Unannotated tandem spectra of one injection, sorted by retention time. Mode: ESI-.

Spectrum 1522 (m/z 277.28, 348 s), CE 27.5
179.17 [5%]
205.15 [2%]
233.18 [100%]
234.17 [6%]
257.27 [5%]
259.14 [35%]
260.24 [6%]
274.96 [3%]

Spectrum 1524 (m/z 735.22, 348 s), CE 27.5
588.50 [100%]
614.48 [16%]
643.62 [3%]
673.70 [4%]

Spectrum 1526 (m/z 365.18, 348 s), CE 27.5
273.21 [100%]
291.27 [32%]

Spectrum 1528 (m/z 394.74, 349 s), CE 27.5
252.39 [10%]
277.27 [14%]
338.28 [100%]
339.05 [19%]
349.41 [13%]
351.20 [30%]
365.42 [13%]
366.22 [32%]
376.36 [23%]
377.46 [19%]

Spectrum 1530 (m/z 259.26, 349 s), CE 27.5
82.95 [60%]
97.04 [44%]
109.00 [39%]
159.09 [27%]
163.02 [24%]
203.18 [21%]
231.15 [47%]
239.14 [100%]
240.21 [24%]
241.18 [24%]

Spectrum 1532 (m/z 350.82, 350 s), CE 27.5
233.16 [100%]
259.21 [20%]
277.13 [25%]
330.51 [4%]
333.30 [2%]
335.16 [28%]
336.20 [20%]

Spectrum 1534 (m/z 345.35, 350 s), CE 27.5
313.29 [100%]
314.31 [21%]
331.28 [4%]

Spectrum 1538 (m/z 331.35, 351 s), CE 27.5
313.28 [100%]
314.35 [23%]
331.29 [5%]

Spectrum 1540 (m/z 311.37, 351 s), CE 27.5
109.28 [3%]
183.04 [12%]
196.77 [5%]
242.13 [10%]
247.12 [2%]
274.04 [4%]
293.25 [100%]
294.27 [22%]
311.33 [26%]

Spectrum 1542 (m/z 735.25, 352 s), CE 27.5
588.42 [100%]
614.51 [14%]
673.52 [5%]

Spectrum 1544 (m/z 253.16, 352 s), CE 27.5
97.04 [1%]
220.99 [1%]
233.23 [2%]
235.21 [23%]
236.29 [4%]
238.24 [1%]
253.17 [100%]

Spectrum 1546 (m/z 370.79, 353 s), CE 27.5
253.11 [43%]
312.19 [48%]
313.36 [24%]
326.29 [31%]
327.27 [32%]
352.39 [40%]
353.31 [100%]
354.23 [56%]
369.22 [30%]
371.06 [30%]

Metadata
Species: Rattus norvegicus
MS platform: Thermo Q Exactive Orbitrap
Method: negative mode, reversed phase C18-PFP
Material: brain tissue
Sample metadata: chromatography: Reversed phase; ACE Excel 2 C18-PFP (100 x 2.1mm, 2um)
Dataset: Cocaine administration and withdrawal
